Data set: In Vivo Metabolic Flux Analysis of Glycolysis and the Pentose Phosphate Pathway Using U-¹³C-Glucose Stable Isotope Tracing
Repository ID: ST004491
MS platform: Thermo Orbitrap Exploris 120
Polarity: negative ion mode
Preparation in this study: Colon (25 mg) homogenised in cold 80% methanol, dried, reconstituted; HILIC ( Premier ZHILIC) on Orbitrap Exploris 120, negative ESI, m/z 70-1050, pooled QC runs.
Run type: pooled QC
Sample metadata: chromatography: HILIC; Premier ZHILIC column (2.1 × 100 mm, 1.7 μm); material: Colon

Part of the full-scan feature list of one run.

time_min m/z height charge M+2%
1.23 84.9512 4.9e5 - -
1.24 73.0295 4.1e5 - -
1.27 134.8947 1.1e6 - -
1.28 194.9058 1.5e6 - -
1.28 160.9355 3.5e5 - -
1.28 234.9758 2.4e6 - -
1.28 216.8538 9.2e5 - -
1.28 467.3015 6.1e5 1 -
1.28 211.9193 2.8e5 - -
1.29 141.0169 4.5e5 1 -
1.29 136.8917 3.7e5 - -
1.31 194.9058 1.4e6 - -
1.31 158.9391 1.3e6 - -
1.31 73.0295 3.7e5 - -
1.31 147.0299 2.6e6 1 2
1.31 129.0194 7.1e5 1 -
1.31 99.0088 3.0e5 - -
1.31 234.9758 2.3e6 - -
1.32 243.0621 1.1e6 - -
1.33 134.8949 9.4e5 - -
1.33 111.0200 5.8e5 - -
1.34 126.9050 2.2e6 - -
1.34 152.0353 6.1e5 - -
1.34 255.0987 3.8e5 1 -
1.35 150.0230 9.0e5 - -
1.35 140.0353 7.8e5 - -
1.35 73.0295 4.2e5 - -
1.35 202.1085 3.8e5 - -
1.35 98.9490 2.7e5 - -
1.36 177.0339 1.0e6 - -
1.36 339.0644 2.8e5 - -
1.36 152.0353 2.1e6 - -
1.36 651.3498 1.4e6 1 -
1.36 325.0653 9.9e5 1 -
1.36 360.9982 7.1e5 - -
1.36 335.9566 2.7e5 - -
1.37 306.0579 2.6e6 - -
1.37 360.0008 2.2e6 1 -
1.37 509.1137 1.2e6 1 -
1.37 525.0877 1.2e6 1 8
1.37 543.0514 1.1e6 - -
1.37 168.9894 1.0e6 - -
1.37 544.0486 9.5e5 1 -
1.37 126.9050 7.6e5 - -
1.37 282.0393 6.3e5 - -
1.37 566.0311 6.1e5 1 -
1.37 788.1192 5.6e5 1 16
1.37 94.9950 5.2e5 - -
1.37 299.9799 4.6e5 1 -
1.37 298.9820 4.2e5 - -
1.37 582.0050 4.0e5 - -
1.37 509.2174 3.8e5 - -
1.37 82.0298 6.0e5 - -
1.37 787.1209 3.9e5 - -
1.37 132.0302 3.6e5 - -
1.37 114.9493 2.9e5 - -
1.37 357.0551 2.8e5 - -
1.38 153.0306 2.2e6 1 -
1.38 158.9391 1.6e6 - -
1.38 359.0030 1.0e6 - -
1.38 182.0459 4.8e5 - -
1.38 122.0248 2.6e5 - -
1.38 177.0339 1.9e6 1 7
1.38 140.0353 1.1e6 - -
1.38 244.0598 8.4e5 - -
1.38 181.9951 6.8e5 - -
1.38 112.9856 6.7e5 - -
1.38 80.9651 6.3e5 - -
1.38 99.9258 4.4e5 - -
1.38 680.0878 4.1e5 - -
1.38 211.0111 3.1e5 - -
1.38 124.0074 2.8e5 - -
1.38 124.0404 2.6e5 - -
1.39 118.9269 8.2e5 - -
1.39 79.9573 2.7e5 - -
1.39 228.0515 2.6e5 - -
1.39 202.0788 1.3e6 1 -
1.39 401.0826 1.2e6 1 -
1.39 307.0613 3.0e5 1 -
1.39 212.0036 2.6e5 - -
1.40 152.0353 1.9e6 - -
1.40 436.0178 1.5e6 - -
1.40 435.0204 1.4e6 - -
1.40 417.0566 8.7e5 1 -
1.40 343.9877 7.1e5 1 -
1.40 437.0152 5.3e5 1 -
1.40 595.2889 4.7e5 - -
1.40 340.9930 4.4e5 - -
1.40 201.0710 3.0e5 - -
1.40 495.1173 2.7e5 - -
1.40 92.0254 1.2e6 - -
1.40 572.0567 9.9e5 1 -
1.40 324.9769 5.9e5 - -
1.40 594.0387 4.1e5 1 -
1.40 571.0590 3.4e5 - -
1.40 196.0087 2.6e5 - -
1.40 203.0866 7.4e5 - -
1.41 85.0043 5.1e5 - -
1.41 572.2186 4.1e5 1 -
1.41 227.9255 2.6e5 - -
